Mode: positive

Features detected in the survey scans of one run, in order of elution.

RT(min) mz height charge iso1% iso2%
14.38 100.958 7.9e0 - - -
14.38 113.964 1.1e1 - - -
14.38 377.343 9.1e0 - - -
14.38 290.607 5.8e0 - - -
14.39 662.637 7.1e0 - - -
14.39 207.014 5.1e0 - - -
14.40 270.098 2.2e1 - - -
14.40 526.427 1.5e1 - - -
14.40 112.963 7.1e0 - - -
14.41 355.286 4.1e0 - - -
14.42 102.126 1.3e1 - - -
14.42 258.916 9.1e0 - - -
14.43 314.280 8.1e0 - - -
14.43 101.070 2.1e1 - - -
14.43 539.205 1.8e1 - - -
14.43 247.890 7.3e0 - - -
14.43 137.966 7.1e0 - - -
14.43 487.349 7.1e0 - - -
14.43 125.966 4.1e0 - - -
14.44 447.247 3.6e1 - - -
14.44 505.270 1.0e1 - - -
14.44 715.196 6.5e0 - - -
14.45 101.508 1.3e1 - - -
14.46 110.022 1.4e1 - - -
14.46 241.880 1.4e1 - - -
14.47 313.911 9.1e0 - - -
14.47 541.449 4.1e0 - - -
14.47 109.517 4.1e0 - - -
14.48 114.018 9.7e0 - - -
14.49 142.993 2.2e1 - - -
14.49 110.017 1.7e1 - - -
14.50 495.486 5.1e0 - - -
14.51 270.094 1.4e1 - - -
14.51 158.960 1.1e1 - - -
14.51 560.562 4.1e0 - - -
14.52 182.967 3.0e1 - - -
14.52 245.886 2.3e1 - - -
14.52 256.924 1.2e1 - - -
14.52 101.966 1.1e1 - - -
14.52 100.961 7.1e0 - - -
14.53 145.959 2.7e1 - - -
14.53 927.230 6.1e0 - - -
14.54 101.074 2.4e1 - - -
14.54 284.908 2.2e1 - - -
14.54 367.190 1.4e1 - - -
14.55 539.193 1.7e1 - - -
14.56 539.215 1.4e1 - - -
14.56 244.880 1.3e1 - - -
14.56 632.622 8.1e0 - - -
14.56 638.651 5.1e0 - - -
14.58 182.962 3.0e1 - - -
14.58 147.951 1.2e1 - - -
14.58 526.536 9.1e0 - - -
14.58 608.630 7.1e0 - - -
14.59 538.528 8.1e0 - - -
14.60 117.960 1.1e1 - - -
14.60 112.085 6.1e0 - - -
14.60 285.917 6.1e0 - - -
14.60 113.016 3.4e1 - - -
14.60 183.970 1.0e1 - - -
14.60 602.552 6.1e0 - - -
14.61 114.016 9.1e0 - - -
14.61 620.623 8.9e0 - - -
14.62 110.021 1.4e1 - - -
14.62 138.983 1.0e1 - - -
14.62 466.258 8.1e0 - - -
14.62 161.971 6.1e0 - - -
14.63 223.990 3.1e1 - - -
14.64 101.011 1.3e1 - - -
14.64 496.485 9.1e0 - - -
14.64 167.986 7.1e0 - - -
14.64 494.815 6.1e0 - - -
14.65 145.955 2.5e1 - - -
14.65 128.954 8.1e0 - - -
14.65 526.426 4.7e0 - - -
14.67 507.276 1.2e1 - - -
14.67 113.964 8.1e0 - - -
14.68 449.269 1.0e1 - - -
14.69 526.527 1.2e1 - - -
14.70 541.200 1.6e1 - - -
14.70 270.099 8.1e0 - - -
14.70 635.612 6.1e0 - - -
14.71 110.017 1.5e1 - - -
14.71 592.583 1.3e1 - - -
14.71 508.483 1.1e1 - - -
14.71 604.578 1.0e1 - - -
14.71 113.519 3.0e0 - - -
14.71 115.966 2.7e1 - - -
14.71 142.994 1.9e1 - - -
14.71 101.510 1.2e1 - - -
14.71 291.891 7.4e0 - - -
14.71 147.955 4.1e0 - - -
14.73 480.458 1.0e1 - - -
14.73 172.988 7.1e0 - - -
14.73 542.584 4.1e0 - - -
14.74 634.631 1.1e1 - - -
14.75 223.990 2.6e1 - - -
14.75 547.492 3.0e0 - - -
14.76 145.958 2.8e1 - - -
14.76 138.982 1.3e1 - - -
14.76 113.020 2.4e1 - - -
14.76 142.991 2.1e1 - - -
14.76 576.536 9.1e0 - - -
14.77 241.890 1.9e1 - - -
14.78 637.312 2.4e1 - - -
14.78 592.567 8.1e0 - - -
14.78 494.814 8.1e0 - - -
14.79 447.263 3.1e1 - - -
14.79 485.278 7.1e0 - - -
14.79 662.650 6.1e0 - - -
14.79 293.880 6.1e0 - - -
14.80 141.953 1.4e1 - - -
14.80 632.607 1.0e1 - - -
14.80 530.461 5.1e0 - - -
14.80 611.647 5.1e0 - - -
14.81 684.658 6.1e0 - - -
14.82 548.530 1.0e1 - - -
14.82 604.608 8.1e0 - - -
14.82 447.254 2.7e1 - - -
14.82 468.455 1.6e1 - - -
14.84 114.014 1.1e1 - - -
14.84 182.195 9.4e0 - - -
14.85 100.012 2.8e1 - - -
14.85 101.965 1.1e1 - - -
14.85 684.647 5.1e0 - - -
14.86 465.259 3.0e1 - - -
14.86 546.507 1.1e1 - - -
14.86 660.642 9.1e0 - - -
14.86 306.890 5.1e0 - - -
14.87 313.279 3.1e1 - - -
14.87 223.987 2.3e1 - - -
14.87 158.968 1.3e1 - - -
14.87 536.507 1.2e1 - - -
14.87 590.570 1.0e1 - - -
14.87 174.950 3.0e0 - - -
14.87 534.515 1.6e1 - - -
14.87 507.269 1.3e1 - - -
14.87 596.594 1.0e1 - - -
14.88 466.283 7.1e0 - - -
14.89 568.595 1.3e1 - - -
14.90 186.984 3.1e1 - - -
14.90 283.286 5.1e0 - - -
14.90 598.475 4.1e0 - - -
14.91 273.169 9.4e0 - - -
14.91 659.628 7.1e0 - - -
14.91 796.536 4.1e0 - - -
14.92 524.521 1.8e1 - - -
14.92 187.984 8.1e0 - - -
14.93 512.514 1.4e1 - - -
14.93 594.586 1.4e1 - - -
14.93 257.923 6.1e0 - - -
14.93 293.889 5.1e0 - - -
14.93 581.573 1.0e1 - - -
14.94 165.990 2.3e1 - - -
14.94 539.197 1.5e1 - - -
14.94 622.629 1.4e1 - - -
14.94 632.618 1.3e1 - - -
14.94 574.544 1.1e1 - - -
14.94 497.480 5.1e0 - - -
14.95 246.880 1.6e1 - - -
14.96 560.525 1.4e1 - - -
14.96 466.448 1.2e1 - - -
14.96 113.964 1.1e1 - - -
14.96 167.992 1.0e1 - - -
14.97 465.270 2.1e1 - - -
14.97 124.965 1.0e1 - - -
14.97 188.978 8.9e0 - - -
14.98 538.549 2.0e1 - - -
14.98 286.910 1.9e1 - - -
14.98 467.287 1.2e1 - - -
14.98 114.015 2.0e1 - - -
14.98 520.489 1.7e1 - - -
14.98 156.996 1.6e1 - - -
14.98 649.641 1.3e1 - - -
14.98 102.126 1.2e1 - - -
14.98 579.617 1.1e1 - - -
14.99 313.903 1.3e1 - - -
14.99 506.475 1.3e1 - - -
14.99 128.953 1.2e1 - - -
14.99 224.989 8.1e0 - - -
14.99 105.954 7.5e0 - - -
14.99 102.036 4.1e0 - - -
15.00 505.265 1.1e1 - - -
15.01 142.992 3.5e1 - - -
15.01 137.967 1.3e1 - - -
15.01 112.086 7.6e0 - - -
15.01 690.700 6.1e0 - - -
15.01 702.666 5.1e0 - - -
15.02 138.979 2.5e1 - - -
15.02 510.507 1.9e1 - - -
15.02 604.583 1.6e1 - - -
15.02 536.513 1.5e1 - - -
15.02 341.896 7.1e0 - - -
15.03 494.473 2.3e1 - - -
15.03 624.639 1.3e1 - - -
15.03 125.973 7.9e0 - - -
15.03 513.532 6.1e0 - - -
15.04 124.969 9.1e0 - - -
15.04 470.456 7.7e0 - - -
15.04 542.554 5.1e0 - - -
